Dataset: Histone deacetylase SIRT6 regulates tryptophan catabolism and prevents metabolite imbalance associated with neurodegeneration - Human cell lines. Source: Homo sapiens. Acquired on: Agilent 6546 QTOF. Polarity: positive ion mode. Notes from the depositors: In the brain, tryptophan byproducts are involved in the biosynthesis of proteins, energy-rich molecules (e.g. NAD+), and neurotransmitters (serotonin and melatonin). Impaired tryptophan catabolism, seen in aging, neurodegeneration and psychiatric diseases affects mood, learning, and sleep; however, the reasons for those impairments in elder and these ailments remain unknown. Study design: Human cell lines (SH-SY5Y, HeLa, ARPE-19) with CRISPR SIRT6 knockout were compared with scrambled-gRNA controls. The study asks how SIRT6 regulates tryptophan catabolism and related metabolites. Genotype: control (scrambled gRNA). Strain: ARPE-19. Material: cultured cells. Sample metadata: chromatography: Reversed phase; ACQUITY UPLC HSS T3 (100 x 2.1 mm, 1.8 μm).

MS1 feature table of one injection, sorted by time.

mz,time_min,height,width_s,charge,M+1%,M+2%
787.668,14.71,3.4e4,6,1,53,-
801.683,14.71,3.2e4,5,1,49,-
788.614,14.71,3.2e4,5,1,52,-
746.567,14.71,3.2e4,66,-,-,-
784.583,14.71,3.0e4,5,1,58,-
762.597,14.71,2.8e4,5,-,-,-
747.490,14.71,2.8e4,108,-,-,-
690.506,14.71,2.6e4,132,1,48,-
742.536,14.71,2.5e4,95,1,50,-
790.627,14.71,2.5e4,5,-,-,-
689.558,14.71,2.4e4,162,1,46,-
748.581,14.71,2.3e4,5,-,-,-
780.551,14.71,2.3e4,33,1,55,-
718.535,14.71,2.2e4,83,-,-,-
835.665,14.71,2.0e4,35,1,67,-
149.023,14.71,2.0e4,5,-,-,-
788.541,14.71,2.0e4,160,-,-,-
687.544,14.71,1.8e4,224,1,49,-
754.534,14.71,1.7e4,31,-,-,-
748.619,14.71,1.7e4,4,-,-,-
248.200,14.71,1.6e4,8,-,-,-
836.539,14.71,1.5e4,128,-,-,-
766.536,14.71,1.5e4,84,1,53,-
110.071,14.71,1.5e4,53,-,-,-
269.247,14.71,1.4e4,5,-,-,-
185.115,14.73,4.5e4,185,-,-,-
317.115,14.73,2.6e4,6,-,-,-
840.573,14.73,1.8e4,149,1,53,-
105.954,14.73,1.8e4,185,-,-,-
205.086,14.73,1.8e4,5,-,-,-
60.050,14.73,1.7e4,308,-,-,-
834.521,14.75,3.2e4,79,-,-,-
305.171,14.77,1.6e4,5,-,-,-
542.426,14.79,1.8e4,8,-,-,-
368.425,14.81,2.6e4,25,1,34,-
361.235,14.81,1.7e4,5,-,-,-
697.477,14.81,1.5e4,98,-,-,-
162.907,14.83,3.6e4,134,-,-,-
498.399,14.83,2.3e4,9,-,-,-
609.339,14.83,1.6e4,5,-,-,-
503.354,14.85,1.8e4,9,-,-,-
319.224,14.87,1.9e4,55,-,-,-
321.166,14.87,1.8e4,5,-,-,-
132.003,14.87,1.8e4,153,-,-,-
459.329,14.90,2.6e4,11,1,35,-
82.945,14.90,2.2e4,98,-,-,-
454.373,14.90,2.1e4,10,-,-,-
806.491,14.90,2.0e4,83,-,-,-
415.302,14.92,4.1e4,10,1,26,-
410.347,14.92,1.5e4,13,-,-,-
907.349,14.96,4.0e4,14,1,64,20
930.424,14.96,2.9e4,14,1,61,28
80.948,15.00,6.2e4,108,-,-,-
173.078,15.00,4.0e4,192,-,-,-
352.246,15.02,3.2e4,5,-,-,-
375.321,15.02,2.0e4,6,-,-,-
138.906,15.02,1.4e4,81,-,-,-
725.508,15.04,5.6e4,125,1,44,-
79.990,15.04,2.3e4,332,-,-,-
113.107,15.04,1.4e4,144,-,-,-
283.224,15.06,4.4e4,6,1,23,-
306.300,15.06,1.5e4,9,-,-,-
378.263,15.08,1.2e5,10,1,25,-
355.188,15.08,6.2e4,10,1,23,-
333.205,15.10,1.9e4,9,-,-,-
371.276,15.15,3.4e4,10,-,-,-
327.250,15.15,3.0e4,15,1,20,-
402.286,15.15,1.6e4,9,-,-,-
375.321,15.19,2.5e4,6,-,-,-
352.245,15.21,2.6e4,8,-,-,-
931.735,15.21,1.7e4,145,-,-,-
722.506,15.23,2.9e4,76,-,-,-
228.232,15.25,1.5e4,5,-,-,-
957.532,15.27,2.3e4,8,1,66,-
952.576,15.27,2.2e4,8,1,74,-
441.188,15.31,9.4e4,5,-,-,-
403.232,15.31,6.3e4,5,-,-,-
908.550,15.31,3.7e4,9,-,-,-
913.505,15.31,3.5e4,9,1,56,-
399.271,15.31,1.7e4,15,-,-,-
776.571,15.31,1.6e4,11,1,52,-
869.479,15.33,3.9e4,9,1,57,21
864.524,15.36,4.2e4,9,1,57,21
443.297,15.36,1.7e4,14,-,-,-
701.408,15.38,7.2e4,71,1,47,18
825.453,15.38,4.1e4,8,1,66,23
820.498,15.38,3.7e4,9,1,56,18
737.501,15.38,3.0e4,13,-,-,-
738.503,15.38,2.5e4,54,1,45,-
656.530,15.38,2.0e4,9,1,40,-
487.323,15.38,1.6e4,11,-,-,-
723.499,15.38,1.4e4,96,-,-,-
776.472,15.40,3.1e4,9,1,54,-
313.214,15.40,1.4e4,11,-,-,-
688.520,15.42,9.0e4,11,1,45,12
721.505,15.42,3.9e4,79,-,-,-
781.428,15.42,3.7e4,9,1,56,-
309.203,15.42,2.6e4,5,-,-,-
332.279,15.42,2.3e4,5,-,-,-
716.549,15.42,2.0e4,15,-,-,-
771.493,15.42,1.9e4,110,1,53,-
709.449,15.42,1.4e4,11,1,44,-
693.475,15.44,6.9e4,13,1,41,12
737.401,15.44,2.8e4,8,1,54,-
732.446,15.44,2.2e4,8,1,48,-
760.478,15.44,1.5e4,10,1,62,-
764.519,15.46,2.4e4,96,-,-,-
649.449,15.48,1.3e5,13,1,38,10
672.525,15.48,3.3e4,13,1,39,-
665.423,15.48,2.4e4,13,1,40,-
693.375,15.48,2.3e4,8,1,53,-
337.143,15.48,2.0e4,9,-,-,-
628.498,15.52,5.4e4,14,1,38,-
621.396,15.54,3.1e4,13,1,42,-
363.250,15.54,2.5e4,11,-,-,-
354.276,15.56,2.5e4,5,-,-,-
584.472,15.58,8.2e4,14,1,42,9
577.370,15.58,5.0e4,11,1,30,15
681.482,15.61,3.1e4,83,-,-,-
533.344,15.63,4.9e4,13,1,28,13
489.318,15.65,5.3e4,11,1,27,14
612.504,15.65,3.2e4,9,1,37,-
309.203,15.65,1.8e4,5,-,-,-
336.310,15.69,9.9e4,13,1,21,-
363.310,15.69,4.5e4,11,1,26,-
445.292,15.69,3.4e4,13,1,28,-
401.266,15.69,3.0e4,11,-,-,-
609.934,15.69,2.9e4,44,1,33,-
357.240,15.69,2.5e4,14,-,-,-
612.914,15.69,1.8e4,46,-,-,-
319.284,15.71,2.3e4,13,-,-,-
485.112,15.75,6.6e4,5,1,38,-
687.441,15.75,4.0e4,76,1,20,-
612.412,15.75,2.4e4,46,-,-,-
610.436,15.75,2.2e4,40,2,43,-
680.479,15.77,6.8e4,81,-,-,-
429.260,15.79,2.4e4,6,-,-,-
452.337,15.79,1.7e4,6,-,-,-
633.149,15.81,1.2e5,8,1,58,44
656.225,15.81,1.2e5,8,1,60,44
649.123,15.81,6.4e4,8,1,53,47
628.194,15.81,4.5e4,8,1,62,44
876.660,15.81,1.6e4,8,1,52,-
320.315,15.88,5.4e4,6,1,21,-
959.685,15.88,4.4e4,6,1,62,-
292.284,15.88,3.1e4,6,-,-,-
357.240,15.88,2.6e4,6,-,-,-
275.258,15.88,2.0e4,9,-,-,-
568.477,15.90,4.7e4,6,1,30,-
413.287,15.90,2.2e4,18,1,33,-
399.178,15.90,1.9e4,55,-,-,-
832.634,15.92,2.6e4,8,1,54,-
837.589,15.92,2.1e4,8,1,50,-
501.339,15.92,1.9e4,16,-,-,-
415.042,15.92,1.8e4,9,-,-,-
573.433,15.92,1.6e4,9,-,-,-
353.120,15.92,1.4e4,8,-,-,-
659.286,15.96,2.2e4,6,-,-,-
682.362,15.98,2.3e4,5,-,-,-
450.321,15.98,2.2e4,6,-,-,-
427.245,15.98,2.0e4,6,-,-,-
788.608,16.00,3.9e4,8,1,47,-
793.564,16.00,3.1e4,8,1,53,24
457.313,16.02,2.4e4,16,1,29,-
746.561,16.04,5.0e4,16,1,45,16
751.517,16.04,3.6e4,16,1,50,16
283.094,16.04,1.7e4,182,-,-,-
702.535,16.09,1.3e5,15,1,48,-
707.490,16.09,9.2e4,15,-,-,-
744.582,16.09,5.3e4,8,1,49,20
749.537,16.09,4.0e4,8,1,48,-
730.566,16.09,1.8e4,16,1,69,-
834.613,16.09,1.7e4,15,1,56,-
701.428,16.13,1.5e4,31,1,53,-
687.544,16.13,1.4e4,14,-,-,-
790.587,16.15,1.9e4,16,1,49,-
795.544,16.15,1.7e4,16,-,-,-
615.486,16.17,1.4e5,15,-,-,-
700.555,16.17,6.6e4,8,1,42,-
524.451,16.17,5.3e4,9,1,29,-
705.511,16.17,4.6e4,8,1,42,-
529.407,16.17,2.9e4,6,1,30,-
505.349,16.19,8.5e4,8,1,34,9
456.368,16.19,7.3e4,8,1,31,-
500.394,16.19,4.5e4,8,1,38,-
643.518,16.19,2.3e4,15,-,-,-
549.374,16.19,1.7e4,5,-,-,-
412.342,16.21,1.4e5,8,1,29,-
484.399,16.21,9.5e4,5,1,29,-
396.347,16.21,8.5e4,6,1,26,-
368.315,16.21,7.7e4,8,1,24,-
433.271,16.21,4.0e4,8,1,27,-
389.245,16.21,2.8e4,8,-,-,-
529.429,16.21,1.5e4,5,-,-,-
724.505,16.23,2.8e4,50,-,-,-
723.465,16.23,2.3e4,15,-,-,-
704.541,16.23,1.6e4,18,-,-,-
656.529,16.25,6.9e4,8,1,47,-
661.485,16.25,5.4e4,8,1,38,-
548.363,16.25,2.4e4,16,-,-,-
556.465,16.25,1.4e4,16,-,-,-
511.439,16.27,9.8e4,16,1,22,-
679.438,16.27,4.0e4,15,1,43,15
686.540,16.27,3.2e4,16,-,-,-
665.468,16.27,1.6e4,16,-,-,-
311.255,16.29,1.4e5,16,-,-,-
415.281,16.29,6.4e4,16,-,-,-
377.326,16.29,5.6e4,15,1,29,-
401.314,16.29,4.8e4,16,1,14,-
371.255,16.29,4.0e4,16,1,28,-
351.329,16.29,3.9e4,18,-,-,-
334.331,16.29,3.7e4,15,1,25,-
333.299,16.29,2.7e4,18,-,-,-
468.415,16.29,2.3e4,15,-,-,-
151.097,16.29,2.0e4,16,-,-,-
612.503,16.32,7.4e4,9,1,39,-
617.459,16.32,6.2e4,8,1,35,-
642.514,16.32,5.8e4,15,-,-,-
635.412,16.32,5.2e4,15,1,35,-
616.489,16.32,2.9e4,18,1,21,-
598.488,16.36,9.5e4,15,1,35,9
591.386,16.36,6.6e4,16,1,34,15
572.463,16.36,4.2e4,16,-,-,-
568.477,16.38,7.8e4,8,1,35,-
573.433,16.38,7.0e4,8,1,30,-
596.508,16.38,1.9e4,10,1,44,-
447.250,16.38,1.4e4,5,-,-,-
547.360,16.40,7.7e4,16,-,-,-
503.334,16.42,8.7e4,16,1,28,11
524.451,16.42,6.1e4,9,1,29,-
467.413,16.44,1.2e5,16,-,-,-
379.361,16.44,1.0e5,16,1,16,-
529.407,16.44,7.7e4,9,1,36,-
459.308,16.44,6.3e4,16,1,27,-
424.389,16.44,3.0e4,16,-,-,-
312.259,16.44,2.7e4,18,-,-,-
357.287,16.44,2.5e4,16,-,-,-
450.415,16.44,2.0e4,16,1,30,-
552.483,16.44,1.9e4,9,1,48,-
416.285,16.44,1.7e4,16,-,-,-
485.380,16.46,1.1e5,8,1,31,-
480.425,16.46,7.1e4,8,1,34,-
441.355,16.46,6.4e4,8,1,27,-
508.456,16.46,3.4e4,8,1,36,-
464.430,16.46,2.3e4,8,1,39,-
406.388,16.46,2.0e4,18,1,32,-
397.328,16.48,3.4e4,8,1,30,-
420.404,16.48,1.8e4,9,-,-,-
425.287,16.50,4.9e4,6,-,-,-
841.687,16.50,4.6e4,95,1,56,-
226.951,16.50,3.9e4,143,-,-,-
158.964,16.50,3.7e4,157,-,-,-
417.296,16.50,3.5e4,6,-,-,-
461.322,16.50,2.6e4,6,-,-,-
440.375,16.50,2.4e4,6,-,-,-
867.703,16.50,2.4e4,96,1,58,-
448.362,16.50,2.3e4,5,-,-,-
889.745,16.52,1.2e5,110,1,59,20
730.243,16.52,7.6e4,9,1,74,54
707.168,16.52,6.9e4,10,1,65,51
941.776,16.52,6.5e4,110,1,70,-
909.713,16.52,4.2e4,95,1,58,-
911.727,16.52,3.6e4,98,-,-,-
702.212,16.52,3.1e4,9,1,72,60
723.141,16.52,2.8e4,11,1,67,58
913.743,16.52,2.3e4,96,1,57,-
885.711,16.52,2.1e4,94,1,58,-
935.729,16.52,1.9e4,96,1,69,-
887.728,16.52,1.7e4,110,1,61,-
907.698,16.52,1.7e4,89,1,56,-
505.346,16.52,1.4e4,6,-,-,-
883.696,16.55,2.7e4,98,1,64,-
373.270,16.55,2.7e4,5,-,-,-
881.682,16.55,1.7e4,96,1,59,-
197.975,16.55,1.6e4,88,-,-,-
937.744,16.57,2.1e4,103,1,71,-
687.567,16.57,1.8e4,113,-,-,-
912.732,16.59,1.8e4,98,-,-,-
943.782,16.59,1.6e4,117,1,32,-
365.887,16.59,1.4e4,83,-,-,-
548.467,16.61,1.9e4,25,1,36,-
464.373,16.65,5.0e4,9,1,30,-
391.284,16.67,7.2e4,8,1,27,-
429.240,16.67,3.0e4,8,1,29,-
803.541,16.67,3.0e4,6,1,59,-
129.988,16.69,6.9e4,100,-,-,-
135.003,16.69,1.6e4,157,-,-,-
255.933,16.73,1.8e4,128,-,-,-
869.717,16.73,1.7e4,95,-,-,-
270.279,16.75,4.7e4,5,-,-,-
441.355,16.78,3.1e4,8,1,32,-
464.430,16.78,1.9e4,9,1,35,-
393.297,16.82,1.3e5,8,1,29,5
416.373,16.82,6.3e4,8,1,27,-
265.962,16.82,3.1e4,94,-,-,-
760.577,16.84,2.0e4,21,1,47,-
716.551,16.88,5.1e4,21,1,45,15
672.525,16.90,9.3e4,21,1,38,11
677.480,16.90,6.9e4,21,1,36,11
559.130,16.90,4.3e4,5,1,53,-
582.206,16.90,4.0e4,5,1,57,34
633.454,16.94,1.1e5,21,1,38,10
649.428,16.96,2.1e4,21,1,46,-
605.402,16.98,3.3e4,19,1,37,-
561.376,17.00,3.4e4,14,1,38,-
325.271,17.03,5.7e4,13,1,20,-
517.349,17.03,4.0e4,13,1,27,15
473.324,17.03,3.2e4,13,1,29,-
464.430,17.03,2.8e4,13,1,33,-
429.297,17.03,2.8e4,11,1,28,-
391.341,17.03,2.1e4,10,-,-,-
508.456,17.03,1.4e4,16,-,-,-
103.131,17.07,2.8e4,44,-,-,-
765.527,17.07,2.4e4,38,1,35,-
102.135,17.07,1.7e4,48,-,-,-
744.582,17.09,1.8e4,33,-,-,-
763.516,17.13,1.1e5,25,1,54,-
693.455,17.13,1.7e4,21,-,-,-
171.186,17.15,6.4e4,39,1,13,-
700.556,17.15,4.7e4,15,1,45,16
304.300,17.15,4.3e4,65,1,25,-
186.222,17.15,4.2e4,167,1,17,-
397.329,17.15,1.6e4,6,-,-,-
656.530,17.17,1.0e5,11,1,39,13
420.404,17.17,6.4e4,14,1,29,-
764.573,17.17,5.6e4,28,1,53,19
443.204,17.17,1.9e4,30,-,-,-
792.604,17.21,1.8e4,29,1,67,-
130.159,17.23,1.1e5,232,1,10,-
554.462,17.23,9.0e4,16,1,37,9
598.488,17.23,5.8e4,15,1,32,12
511.439,17.23,5.1e4,16,-,-,-
930.774,17.23,3.9e4,11,1,65,-
516.425,17.23,3.6e4,10,1,36,-
877.761,17.23,1.8e4,11,1,67,-
646.597,17.23,1.7e4,19,1,51,-
946.771,17.23,1.6e4,14,-,-,-
652.971,17.23,1.4e4,14,-,-,-
964.852,17.26,1.3e5,9,1,66,28
932.789,17.26,1.1e5,10,1,61,-
59.060,17.26,9.3e4,13,-,-,-
934.803,17.26,8.0e4,10,1,61,-
890.777,17.26,7.9e4,10,1,61,-
466.280,17.26,7.8e4,11,1,24,-
892.793,17.26,7.1e4,10,1,58,21
906.774,17.26,6.8e4,10,1,60,-
936.819,17.26,6.0e4,10,1,55,-
348.347,17.26,6.0e4,11,1,22,-
467.413,17.26,5.5e4,18,1,22,-
502.351,17.26,5.5e4,6,1,32,24
306.170,17.26,5.3e4,23,1,21,-
517.386,17.26,5.2e4,10,1,28,-
960.819,17.26,5.1e4,10,1,63,-
908.788,17.26,5.0e4,10,1,55,-
958.805,17.26,5.0e4,10,1,60,-
910.804,17.26,4.7e4,10,1,61,-
91.123,17.26,4.0e4,9,-,-,-
740.674,17.26,3.8e4,10,1,48,-
444.300,17.26,3.5e4,8,-,-,-
642.514,17.26,3.4e4,15,1,49,-
237.054,17.26,3.3e4,10,-,-,-
766.689,17.26,3.3e4,10,1,54,-
950.801,17.26,2.9e4,9,-,-,-
227.025,17.26,2.7e4,8,-,-,-
838.746,17.26,2.7e4,10,1,62,-
976.816,17.26,2.6e4,10,1,65,-
768.669,17.26,2.6e4,10,1,51,-
754.654,17.26,2.6e4,10,1,52,-
740.639,17.26,2.5e4,10,1,58,-
918.809,17.26,2.5e4,10,1,69,-
951.824,17.26,2.5e4,9,1,74,-
766.655,17.26,2.1e4,10,1,64,-
978.832,17.26,2.1e4,9,1,51,-
748.583,17.26,2.1e4,13,1,46,-
920.783,17.26,2.0e4,10,1,71,66
684.627,17.26,1.9e4,10,1,54,-
780.669,17.26,1.9e4,10,-,-,-
948.786,17.26,1.9e4,10,1,58,-
726.626,17.26,1.7e4,11,1,43,-
916.793,17.26,1.7e4,8,1,59,-
781.671,17.26,1.6e4,10,1,58,-
118.123,17.26,1.5e4,30,-,-,-
836.730,17.26,1.5e4,9,1,55,-
862.747,17.26,1.5e4,11,1,71,-
806.686,17.26,1.4e4,9,1,57,-
876.762,17.26,1.4e4,11,-,-,-
364.342,17.28,8.6e4,24,1,22,-
710.644,17.28,8.0e4,11,1,55,31
240.180,17.28,6.0e4,15,1,12,-
544.456,17.28,4.7e4,10,1,40,-
127.100,17.28,4.5e4,8,-,-,-
904.760,17.28,4.3e4,13,1,63,-
284.207,17.28,3.4e4,16,-,-,-
113.071,17.28,2.7e4,11,-,-,-
794.684,17.28,2.3e4,10,1,52,-
686.541,17.28,2.2e4,15,-,-,-
492.404,17.28,1.9e4,10,-,-,-
850.747,17.28,1.9e4,11,1,74,46
738.662,17.28,1.8e4,10,1,50,-
104.024,17.28,1.8e4,9,-,-,-
